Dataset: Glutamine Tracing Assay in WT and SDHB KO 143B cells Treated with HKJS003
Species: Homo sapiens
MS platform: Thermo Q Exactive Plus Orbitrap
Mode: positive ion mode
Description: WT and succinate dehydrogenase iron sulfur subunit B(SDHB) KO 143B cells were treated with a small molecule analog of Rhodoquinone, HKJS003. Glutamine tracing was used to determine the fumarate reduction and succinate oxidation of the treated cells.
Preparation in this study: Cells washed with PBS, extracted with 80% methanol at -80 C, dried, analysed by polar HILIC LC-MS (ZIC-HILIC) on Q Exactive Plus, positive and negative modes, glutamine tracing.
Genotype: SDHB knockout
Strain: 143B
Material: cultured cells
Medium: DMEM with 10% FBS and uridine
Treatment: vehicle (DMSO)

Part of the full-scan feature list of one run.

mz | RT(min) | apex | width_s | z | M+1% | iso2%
202.119 | 5.59 | 7.6e4 | 14 | - | - | -
174.113 | 5.59 | 7.2e4 | 20 | - | - | -
138.091 | 5.59 | 6.0e4 | 24 | - | - | -
445.165 | 5.59 | 4.0e4 | 11 | - | - | -
199.133 | 5.59 | 4.0e4 | 14 | - | - | -
225.105 | 5.61 | 4.1e5 | 16 | - | - | -
85.029 | 5.61 | 2.8e5 | 6 | - | - | -
270.073 | 5.61 | 2.7e5 | 20 | - | - | -
290.086 | 5.61 | 2.1e5 | 14 | - | - | -
372.319 | 5.61 | 1.1e5 | 248 | - | - | -
169.097 | 5.61 | 9.2e4 | 17 | - | - | -
268.104 | 5.61 | 8.9e4 | 16 | - | - | -
247.093 | 5.61 | 6.8e4 | 17 | - | - | -
266.062 | 5.61 | 6.6e4 | 10 | - | - | -
685.204 | 5.61 | 6.2e4 | 11 | - | - | -
337.065 | 5.61 | 5.3e4 | 7 | - | - | -
140.107 | 5.61 | 5.0e4 | 43 | - | - | -
208.098 | 5.64 | 2.8e5 | 20 | - | - | -
357.203 | 5.64 | 1.2e5 | 11 | - | - | -
89.108 | 5.64 | 1.1e5 | 52 | - | - | -
86.104 | 5.64 | 1.0e5 | 11 | - | - | -
306.060 | 5.64 | 8.5e4 | 16 | - | - | -
145.097 | 5.64 | 7.3e4 | 7 | - | - | -
97.065 | 5.64 | 6.3e4 | 34 | - | - | -
155.081 | 5.64 | 5.1e4 | 29 | - | - | -
398.174 | 5.64 | 5.1e4 | 10 | - | - | -
255.195 | 5.64 | 4.3e4 | 26 | - | - | -
476.307 | 5.64 | 4.0e4 | 14 | - | - | -
239.106 | 5.66 | 3.2e5 | 16 | - | - | -
86.099 | 5.66 | 3.0e5 | 24 | - | - | -
180.028 | 5.66 | 2.5e5 | 14 | - | - | -
98.072 | 5.66 | 1.7e5 | 194 | - | - | -
132.089 | 5.66 | 1.5e5 | 11 | - | - | -
153.102 | 5.66 | 1.3e5 | 61 | - | - | -
174.014 | 5.66 | 1.2e5 | 13 | - | - | -
261.088 | 5.66 | 1.0e5 | 16 | - | - | -
86.090 | 5.66 | 9.7e4 | 9 | - | - | -
124.059 | 5.66 | 6.5e4 | 39 | - | - | -
85.029 | 5.69 | 3.9e5 | 13 | - | - | -
174.125 | 5.69 | 1.2e5 | 10 | - | - | -
115.076 | 5.69 | 1.1e5 | 13 | - | - | -
86.105 | 5.69 | 8.8e4 | 14 | - | - | -
371.163 | 5.69 | 8.6e4 | 49 | - | - | -
140.037 | 5.69 | 6.7e4 | 14 | - | - | -
124.041 | 5.69 | 6.3e4 | 56 | - | - | -
101.116 | 5.69 | 5.3e4 | 19 | - | - | -
319.140 | 5.69 | 5.1e4 | 10 | - | - | -
377.229 | 5.69 | 4.8e4 | 24 | - | - | -
82.066 | 5.71 | 1.2e5 | 19 | - | - | -
205.121 | 5.71 | 1.1e5 | 17 | - | - | -
357.147 | 5.71 | 9.9e4 | 29 | - | - | -
174.132 | 5.71 | 8.2e4 | 17 | - | - | -
213.094 | 5.71 | 6.9e4 | 30 | - | - | -
137.046 | 5.73 | 5.1e5 | 14 | - | - | -
291.070 | 5.73 | 4.1e5 | 16 | - | - | -
81.045 | 5.73 | 2.7e5 | 158 | - | - | -
307.044 | 5.73 | 2.1e5 | 17 | - | - | -
150.051 | 5.73 | 2.0e5 | 13 | - | - | -
105.045 | 5.73 | 1.2e5 | 19 | - | - | -
106.087 | 5.73 | 1.1e5 | 14 | - | - | -
269.088 | 5.73 | 1.1e5 | 17 | - | - | -
140.082 | 5.73 | 1.0e5 | 65 | - | - | -
139.040 | 5.73 | 9.3e4 | 16 | - | - | -
214.099 | 5.73 | 9.1e4 | 24 | - | - | -
205.119 | 5.73 | 7.9e4 | 24 | - | - | -
145.050 | 5.73 | 7.7e4 | 16 | - | - | -
531.408 | 5.73 | 7.6e4 | 23 | - | - | -
109.102 | 5.73 | 7.1e4 | 7 | - | - | -
95.086 | 5.73 | 6.9e4 | 27 | - | - | -
186.113 | 5.73 | 6.0e4 | 39 | - | - | -
80.050 | 5.76 | 4.0e5 | 20 | - | - | -
118.080 | 5.76 | 3.5e5 | 7 | 1 | 17 | -
74.061 | 5.76 | 3.3e5 | 129 | - | - | -
118.095 | 5.76 | 2.4e5 | 16 | - | - | -
210.079 | 5.76 | 1.3e5 | 36 | - | - | -
300.121 | 5.76 | 1.2e5 | 17 | - | - | -
193.095 | 5.76 | 1.2e5 | 36 | - | - | -
118.101 | 5.76 | 1.1e5 | 9 | - | - | -
127.087 | 5.76 | 9.5e4 | 231 | - | - | -
293.064 | 5.76 | 8.5e4 | 13 | - | - | -
216.080 | 5.76 | 4.3e4 | 23 | - | - | -
79.042 | 5.78 | 2.4e5 | 16 | - | - | -
190.107 | 5.78 | 2.3e5 | 49 | - | - | -
172.040 | 5.78 | 1.4e5 | 17 | - | - | -
153.057 | 5.78 | 1.4e5 | 13 | - | - | -
142.123 | 5.78 | 1.2e5 | 21 | - | - | -
253.129 | 5.78 | 9.6e4 | 17 | - | - | -
150.046 | 5.78 | 8.3e4 | 7 | - | - | -
522.597 | 5.78 | 7.3e4 | 17 | - | - | -
70.074 | 5.78 | 6.2e4 | 16 | - | - | -
171.138 | 5.78 | 5.7e4 | 56 | - | - | -
200.165 | 5.78 | 5.4e4 | 23 | - | - | -
175.108 | 5.78 | 5.2e4 | 16 | - | - | -
194.022 | 5.80 | 5.3e5 | 17 | - | - | -
125.108 | 5.80 | 1.4e5 | 26 | - | - | -
136.087 | 5.80 | 1.1e5 | 105 | - | - | -
219.080 | 5.80 | 9.9e4 | 11 | - | - | -
191.085 | 5.80 | 8.4e4 | 11 | - | - | -
100.022 | 5.80 | 7.7e4 | 19 | - | - | -
297.242 | 5.80 | 7.7e4 | 13 | - | - | -
126.092 | 5.80 | 7.6e4 | 23 | - | - | -
160.076 | 5.80 | 5.2e4 | 22 | - | - | -
108.081 | 5.80 | 4.5e4 | 45 | - | - | -
87.027 | 5.83 | 5.0e5 | 16 | - | - | -
132.081 | 5.83 | 4.0e5 | 16 | - | - | -
105.037 | 5.83 | 1.5e5 | 10 | - | - | -
235.165 | 5.83 | 1.2e5 | 6 | - | - | -
377.011 | 5.83 | 6.7e4 | 10 | - | - | -
170.060 | 5.85 | 1.8e5 | 11 | - | - | -
118.093 | 5.85 | 1.7e5 | 11 | - | - | -
280.139 | 5.85 | 1.5e5 | 24 | - | - | -
118.073 | 5.85 | 1.0e5 | 17 | - | - | -
107.061 | 5.85 | 1.0e5 | 268 | - | - | -
101.071 | 5.85 | 8.9e4 | 49 | - | - | -
118.105 | 5.85 | 8.6e4 | 7 | - | - | -
334.093 | 5.85 | 7.0e4 | 13 | - | - | -
190.050 | 5.85 | 6.4e4 | 32 | - | - | -
85.011 | 5.85 | 6.3e4 | 14 | - | - | -
285.119 | 5.85 | 5.7e4 | 11 | - | - | -
159.092 | 5.88 | 5.4e5 | 14 | - | - | -
118.066 | 5.88 | 4.4e5 | 11 | - | - | -
150.063 | 5.88 | 3.5e5 | 13 | - | - | -
211.069 | 5.88 | 2.9e5 | 14 | - | - | -
243.053 | 5.88 | 2.8e5 | 13 | - | - | -
140.068 | 5.88 | 2.2e5 | 16 | - | - | -
134.031 | 5.88 | 1.7e5 | 13 | - | - | -
258.108 | 5.88 | 1.0e5 | 7 | - | - | -
105.001 | 5.88 | 9.1e4 | 13 | - | - | -
217.077 | 5.88 | 9.0e4 | 13 | - | - | -
143.073 | 5.88 | 8.8e4 | 9 | - | - | -
189.067 | 5.88 | 6.5e4 | 11 | - | - | -
658.510 | 5.88 | 4.4e4 | 38 | - | - | -
248.149 | 5.90 | 4.0e5 | 14 | 1 | 16 | -
144.081 | 5.90 | 3.5e5 | 16 | - | - | -
130.050 | 5.90 | 2.2e5 | 22 | - | - | -
105.050 | 5.90 | 1.5e5 | 11 | - | - | -
84.045 | 5.90 | 1.2e5 | 36 | - | - | -
195.095 | 5.90 | 1.1e5 | 16 | - | - | -
128.071 | 5.90 | 1.1e5 | 48 | - | - | -
147.063 | 5.90 | 9.2e4 | 11 | - | - | -
420.094 | 5.90 | 8.8e4 | 10 | - | - | -
206.095 | 5.90 | 8.2e4 | 14 | - | - | -
156.042 | 5.90 | 7.1e4 | 10 | - | - | -
460.149 | 5.90 | 6.5e4 | 11 | - | - | -
236.059 | 5.90 | 5.1e4 | 10 | - | - | -
117.058 | 5.90 | 4.8e4 | 7 | - | - | -
178.074 | 5.92 | 5.0e5 | 16 | - | - | -
189.087 | 5.92 | 3.4e5 | 16 | - | - | -
234.054 | 5.92 | 1.8e5 | 13 | - | - | -
252.049 | 5.92 | 7.8e4 | 24 | - | - | -
228.036 | 5.92 | 7.4e4 | 10 | - | - | -
130.065 | 5.92 | 7.1e4 | 11 | - | - | -
445.165 | 5.92 | 5.5e4 | 27 | - | - | -
209.996 | 5.92 | 5.4e4 | 11 | - | - | -
171.077 | 5.92 | 5.0e4 | 10 | - | - | -
208.133 | 5.92 | 4.0e4 | 46 | - | - | -
358.228 | 5.92 | 3.0e4 | 9 | - | - | -
154.087 | 5.95 | 1.4e5 | 46 | - | - | -
253.119 | 5.95 | 1.2e5 | 16 | - | - | -
128.107 | 5.95 | 1.1e5 | 81 | - | - | -
265.035 | 5.95 | 8.2e4 | 17 | - | - | -
405.200 | 5.95 | 7.1e4 | 33 | - | - | -
371.192 | 5.95 | 6.9e4 | 11 | - | - | -
601.335 | 5.95 | 5.1e4 | 14 | - | - | -
213.149 | 5.95 | 5.1e4 | 48 | - | - | -
232.170 | 5.95 | 4.9e4 | 17 | - | - | -
166.107 | 5.95 | 4.7e4 | 12 | - | - | -
97.040 | 5.95 | 4.5e4 | 23 | - | - | -
760.221 | 5.95 | 3.6e4 | 29 | - | - | -
113.060 | 5.95 | 2.8e4 | 36 | - | - | -
174.124 | 5.97 | 1.2e5 | 10 | - | - | -
275.102 | 5.97 | 7.8e4 | 16 | - | - | -
286.661 | 5.97 | 6.9e4 | 19 | - | - | -
234.015 | 5.97 | 6.6e4 | 10 | - | - | -
172.170 | 5.97 | 6.0e4 | 59 | - | - | -
302.121 | 5.97 | 5.7e4 | 14 | - | - | -
129.066 | 5.97 | 5.6e4 | 36 | - | - | -
105.045 | 6.00 | 9.9e4 | 17 | - | - | -
176.038 | 6.00 | 7.7e4 | 23 | - | - | -
130.164 | 6.00 | 7.0e4 | 14 | - | - | -
200.165 | 6.00 | 6.4e4 | 16 | - | - | -
172.061 | 6.00 | 5.3e4 | 16 | - | - | -
124.044 | 6.00 | 4.5e4 | 32 | - | - | -
251.201 | 6.00 | 3.6e4 | 42 | - | - | -
512.416 | 6.00 | 3.0e4 | 10 | - | - | -
192.024 | 6.02 | 3.4e5 | 16 | - | - | -
220.118 | 6.02 | 2.7e5 | 7 | - | - | -
98.072 | 6.02 | 2.0e5 | 56 | - | - | -
237.087 | 6.02 | 8.9e4 | 22 | - | - | -
100.051 | 6.02 | 7.6e4 | 23 | - | - | -
74.095 | 6.02 | 6.9e4 | 13 | - | - | -
130.154 | 6.02 | 6.4e4 | 42 | - | - | -
213.160 | 6.02 | 5.9e4 | 105 | - | - | -
207.998 | 6.02 | 4.6e4 | 12 | - | - | -
168.069 | 6.02 | 4.6e4 | 12 | - | - | -
148.061 | 6.02 | 4.3e4 | 9 | - | - | -
121.084 | 6.02 | 4.2e4 | 13 | - | - | -
137.065 | 6.02 | 3.9e4 | 39 | - | - | -
212.085 | 6.02 | 3.9e4 | 16 | - | - | -
140.047 | 6.02 | 3.4e4 | 7 | - | - | -
365.207 | 6.02 | 3.4e4 | 25 | - | - | -
144.982 | 6.04 | 3.8e5 | 155 | - | - | -
121.040 | 6.04 | 2.0e5 | 14 | - | - | -
227.064 | 6.04 | 1.1e5 | 20 | - | - | -
160.108 | 6.04 | 7.9e4 | 17 | - | - | -
119.016 | 6.04 | 7.2e4 | 12 | - | - | -
205.082 | 6.04 | 6.4e4 | 16 | - | - | -
614.484 | 6.04 | 4.6e4 | 49 | - | - | -
152.107 | 6.04 | 3.9e4 | 41 | - | - | -
236.164 | 6.04 | 3.4e4 | 7 | - | - | -
95.061 | 6.07 | 4.1e5 | 161 | - | - | -
154.990 | 6.07 | 1.2e5 | 10 | - | - | -
170.081 | 6.07 | 1.0e5 | 33 | - | - | -
222.112 | 6.07 | 5.4e4 | 19 | - | - | -
138.066 | 6.07 | 3.9e4 | 33 | - | - | -
336.311 | 6.07 | 3.9e4 | 35 | - | - | -
289.054 | 6.07 | 3.6e4 | 14 | - | - | -
167.082 | 6.07 | 3.4e4 | 30 | - | - | -
93.045 | 6.09 | 5.4e4 | 16 | - | - | -
149.060 | 6.09 | 4.1e4 | 35 | - | - | -
168.123 | 6.09 | 3.4e4 | 7 | - | - | -
127.073 | 6.09 | 3.3e4 | 12 | - | - | -
206.154 | 6.09 | 3.0e4 | 7 | - | - | -
186.061 | 6.09 | 2.8e4 | 9 | - | - | -
138.055 | 6.12 | 3.2e5 | 14 | - | - | -
271.133 | 6.12 | 9.1e4 | 19 | - | - | -
246.152 | 6.12 | 3.0e4 | 12 | - | - | -
244.093 | 6.14 | 4.1e5 | 15 | 1 | 10 | -
178.087 | 6.14 | 1.8e5 | 23 | - | - | -
228.098 | 6.14 | 1.4e5 | 17 | - | - | -
282.049 | 6.14 | 1.3e5 | 16 | - | - | -
322.187 | 6.14 | 9.7e4 | 20 | - | - | -
184.072 | 6.14 | 8.8e4 | 17 | - | - | -
186.113 | 6.14 | 4.7e4 | 48 | - | - | -
283.175 | 6.14 | 2.9e4 | 23 | - | - | -
113.048 | 6.16 | 2.6e5 | 13 | - | - | -
157.061 | 6.16 | 1.1e5 | 15 | - | - | -
158.986 | 6.16 | 9.1e4 | 65 | - | - | -
245.090 | 6.16 | 8.6e4 | 16 | - | - | -
168.946 | 6.16 | 5.1e4 | 17 | - | - | -
140.959 | 6.16 | 4.1e4 | 16 | - | - | -
487.179 | 6.16 | 4.1e4 | 10 | - | - | -
139.098 | 6.16 | 3.4e4 | 7 | - | - | -
283.046 | 6.16 | 3.3e4 | 10 | - | - | -
165.102 | 6.16 | 3.3e4 | 16 | - | - | -
133.064 | 6.16 | 3.1e4 | 9 | - | - | -
180.138 | 6.16 | 2.3e4 | 9 | - | - | -
267.072 | 6.19 | 1.2e5 | 16 | - | - | -
74.100 | 6.19 | 7.2e4 | 9 | - | - | -
283.130 | 6.19 | 5.2e4 | 20 | - | - | -
205.118 | 6.19 | 5.2e4 | 16 | - | - | -
82.014 | 6.19 | 3.3e4 | 26 | - | - | -
294.181 | 6.21 | 3.5e4 | 12 | - | - | -
154.123 | 6.21 | 3.2e4 | 23 | - | - | -
163.076 | 6.21 | 2.4e4 | 12 | - | - | -
144.928 | 6.24 | 2.3e5 | 20 | - | - | -
170.118 | 6.24 | 2.2e5 | 17 | - | - | -
150.078 | 6.24 | 7.4e4 | 28 | - | - | -
141.051 | 6.24 | 6.9e4 | 26 | - | - | -
212.033 | 6.24 | 6.2e4 | 26 | - | - | -
78.956 | 6.24 | 5.0e4 | 45 | - | - | -
139.988 | 6.24 | 4.9e4 | 38 | - | - | -
120.973 | 6.24 | 4.5e4 | 16 | - | - | -
120.066 | 6.24 | 3.7e4 | 28 | - | - | -
166.975 | 6.24 | 3.3e4 | 13 | - | - | -
259.190 | 6.24 | 2.7e4 | 12 | - | - | -
115.095 | 6.24 | 2.3e4 | 6 | - | - | -
182.048 | 6.26 | 2.3e5 | 16 | - | - | -
156.991 | 6.26 | 2.3e5 | 89 | - | - | -
234.918 | 6.26 | 6.5e4 | 10 | - | - | -
186.944 | 6.26 | 5.0e4 | 16 | - | - | -
226.012 | 6.26 | 5.0e4 | 15 | - | - | -
114.055 | 6.26 | 2.9e4 | 17 | - | - | -
142.134 | 6.26 | 2.7e4 | 12 | - | - | -
146.980 | 6.29 | 1.8e5 | 140 | - | - | -
220.118 | 6.29 | 7.3e4 | 10 | - | - | -
168.077 | 6.29 | 5.4e4 | 45 | - | - | -
94.046 | 6.29 | 4.5e4 | 20 | - | - | -
198.017 | 6.29 | 3.9e4 | 26 | - | - | -
512.416 | 6.29 | 3.6e4 | 9 | - | - | -
212.129 | 6.29 | 2.7e4 | 15 | - | - | -
180.045 | 6.29 | 2.6e4 | 13 | - | - | -
250.892 | 6.29 | 2.5e4 | 9 | - | - | -
111.092 | 6.31 | 5.0e5 | 36 | - | - | -
204.134 | 6.31 | 4.4e5 | 15 | 1 | 11 | -
192.125 | 6.31 | 7.7e4 | 22 | - | - | -
122.007 | 6.31 | 5.9e4 | 19 | - | - | -
238.012 | 6.31 | 5.7e4 | 25 | - | - | -
181.122 | 6.31 | 3.9e4 | 23 | - | - | -
160.901 | 6.31 | 3.7e4 | 16 | - | - | -
301.142 | 6.33 | 4.5e4 | 22 | - | - | -
168.123 | 6.33 | 3.9e4 | 10 | - | - | -
236.149 | 6.33 | 3.8e4 | 12 | - | - | -
87.056 | 6.33 | 3.5e4 | 32 | - | - | -
296.052 | 6.33 | 3.0e4 | 16 | - | - | -
119.084 | 6.36 | 4.5e5 | 6 | - | - | -
187.108 | 6.36 | 3.3e5 | 26 | 1 | 14 | -
194.048 | 6.36 | 3.0e5 | 25 | - | - | -
216.049 | 6.36 | 6.3e4 | 17 | - | - | -
162.113 | 6.36 | 5.0e4 | 13 | - | - | -
759.222 | 6.36 | 4.0e4 | 51 | - | - | -
393.297 | 6.36 | 3.7e4 | 23 | - | - | -
84.064 | 6.36 | 3.3e4 | 17 | - | - | -
377.229 | 6.36 | 3.1e4 | 19 | - | - | -
167.118 | 6.36 | 2.6e4 | 7 | - | - | -
148.097 | 6.38 | 5.1e5 | 19 | 1 | 7 | -
288.228 | 6.38 | 1.3e5 | 13 | - | - | -
221.075 | 6.38 | 1.2e5 | 13 | - | - | -
193.122 | 6.38 | 1.1e5 | 23 | - | - | -
188.105 | 6.38 | 9.4e4 | 20 | - | - | -
250.180 | 6.38 | 6.8e4 | 14 | - | - | -
267.059 | 6.38 | 4.9e4 | 12 | - | - | -
195.138 | 6.38 | 4.5e4 | 39 | - | - | -
261.145 | 6.38 | 3.8e4 | 17 | - | - | -
118.077 | 6.38 | 3.5e4 | 6 | - | - | -
215.077 | 6.38 | 3.0e4 | 26 | - | - | -
91.095 | 6.38 | 2.8e4 | 15 | - | - | -
136.062 | 6.41 | 5.0e5 | 46 | - | - | -
174.039 | 6.41 | 1.2e5 | 14 | - | - | -
257.074 | 6.41 | 9.5e4 | 14 | - | - | -
341.182 | 6.41 | 6.7e4 | 20 | - | - | -
74.024 | 6.41 | 6.2e4 | 13 | - | - | -
194.067 | 6.41 | 5.2e4 | 12 | - | - | -
126.128 | 6.41 | 4.9e4 | 43 | - | - | -
268.014 | 6.41 | 4.4e4 | 6 | - | - | -
398.174 | 6.41 | 3.8e4 | 17 | - | - | -
147.078 | 6.41 | 3.1e4 | 13 | - | - | -
258.072 | 6.43 | 1.9e5 | 14 | - | - | -
194.103 | 6.43 | 1.1e5 | 17 | - | - | -
163.047 | 6.43 | 5.9e4 | 22 | - | - | -
217.068 | 6.43 | 4.3e4 | 10 | - | - | -
148.993 | 6.43 | 4.0e4 | 17 | - | - | -
232.170 | 6.43 | 3.7e4 | 27 | - | - | -
150.128 | 6.43 | 3.5e4 | 26 | - | - | -
185.117 | 6.43 | 2.8e4 | 9 | - | - | -
204.087 | 6.45 | 1.4e5 | 32 | - | - | -
118.095 | 6.45 | 1.2e5 | 16 | - | - | -
267.158 | 6.45 | 9.6e4 | 19 | - | - | -
186.076 | 6.45 | 7.9e4 | 19 | - | - | -
373.138 | 6.45 | 6.8e4 | 17 | - | - | -
126.055 | 6.45 | 5.6e4 | 22 | - | - | -
224.106 | 6.45 | 4.2e4 | 7 | - | - | -
319.109 | 6.45 | 4.1e4 | 9 | - | - | -
209.069 | 6.45 | 3.8e4 | 20 | - | - | -
154.134 | 6.45 | 3.6e4 | 10 | - | - | -
247.028 | 6.45 | 3.3e4 | 12 | - | - | -
220.170 | 6.45 | 2.7e4 | 13 | - | - | -
118.091 | 6.48 | 5.2e5 | 13 | - | - | -
133.099 | 6.48 | 4.3e5 | 27 | - | - | -
222.108 | 6.48 | 2.1e5 | 19 | - | - | -
127.050 | 6.48 | 1.9e5 | 16 | - | - | -
118.081 | 6.48 | 1.8e5 | 17 | - | - | -
320.143 | 6.48 | 1.5e5 | 16 | - | - | -
105.074 | 6.48 | 1.2e5 | 12 | - | - | -
222.117 | 6.48 | 1.1e5 | 20 | - | - | -
786.601 | 6.48 | 7.8e4 | 16 | 1 | 46 | -
198.124 | 6.48 | 7.3e4 | 20 | - | - | -
175.023 | 6.48 | 6.9e4 | 13 | - | - | -
178.024 | 6.48 | 4.9e4 | 13 | - | - | -
273.048 | 6.48 | 4.9e4 | 9 | - | - | -
128.082 | 6.48 | 4.8e4 | 46 | - | - | -
226.176 | 6.48 | 4.3e4 | 12 | - | - | -
202.108 | 6.48 | 4.3e4 | 36 | - | - | -
176.092 | 6.48 | 4.2e4 | 16 | - | - | -
240.109 | 6.48 | 2.9e4 | 6 | - | - | -
130.050 | 6.48 | 2.5e4 | 16 | - | - | -
288.203 | 6.50 | 5.5e5 | 17 | 1 | 13 | -
202.043 | 6.50 | 1.6e5 | 20 | - | - | -
217.118 | 6.50 | 1.6e5 | 26 | - | - | -
140.068 | 6.50 | 1.6e5 | 13 | - | - | -
374.214 | 6.50 | 1.5e5 | 12 | - | - | -
98.097 | 6.50 | 1.2e5 | 48 | - | - | -
746.605 | 6.50 | 1.1e5 | 12 | 1 | 50 | -
196.064 | 6.50 | 1.1e5 | 13 | - | - | -
396.196 | 6.50 | 8.5e4 | 13 | - | - | -
341.104 | 6.50 | 7.4e4 | 13 | - | - | -
221.092 | 6.50 | 7.2e4 | 14 | - | - | -
274.045 | 6.50 | 6.8e4 | 13 | - | - | -
286.238 | 6.50 | 5.1e4 | 42 | - | - | -
365.207 | 6.50 | 4.8e4 | 14 | - | - | -
686.201 | 6.50 | 4.8e4 | 38 | - | - | -
252.144 | 6.50 | 3.9e4 | 22 | - | - | -
351.143 | 6.50 | 3.7e4 | 10 | - | - | -
377.326 | 6.50 | 3.6e4 | 17 | - | - | -
223.169 | 6.50 | 3.4e4 | 33 | - | - | -
129.102 | 6.53 | 5.3e5 | 17 | - | - | -
80.050 | 6.53 | 2.9e5 | 17 | - | - | -
84.081 | 6.53 | 2.7e5 | 39 | - | - | -
244.094 | 6.53 | 1.6e5 | 13 | - | - | -
301.111 | 6.53 | 1.6e5 | 14 | - | - | -
257.124 | 6.53 | 1.4e5 | 17 | - | - | -
760.585 | 6.53 | 1.3e5 | 17 | 1 | 53 | -
291.085 | 6.53 | 1.1e5 | 13 | - | - | -
166.072 | 6.53 | 1.1e5 | 13 | - | - | -
313.067 | 6.53 | 9.5e4 | 13 | - | - | -
418.177 | 6.53 | 9.3e4 | 13 | - | - | -
260.053 | 6.53 | 8.5e4 | 19 | - | - | -
257.057 | 6.53 | 8.3e4 | 14 | - | - | -
117.068 | 6.53 | 8.1e4 | 6 | - | - | -
245.076 | 6.53 | 7.0e4 | 14 | - | - | -
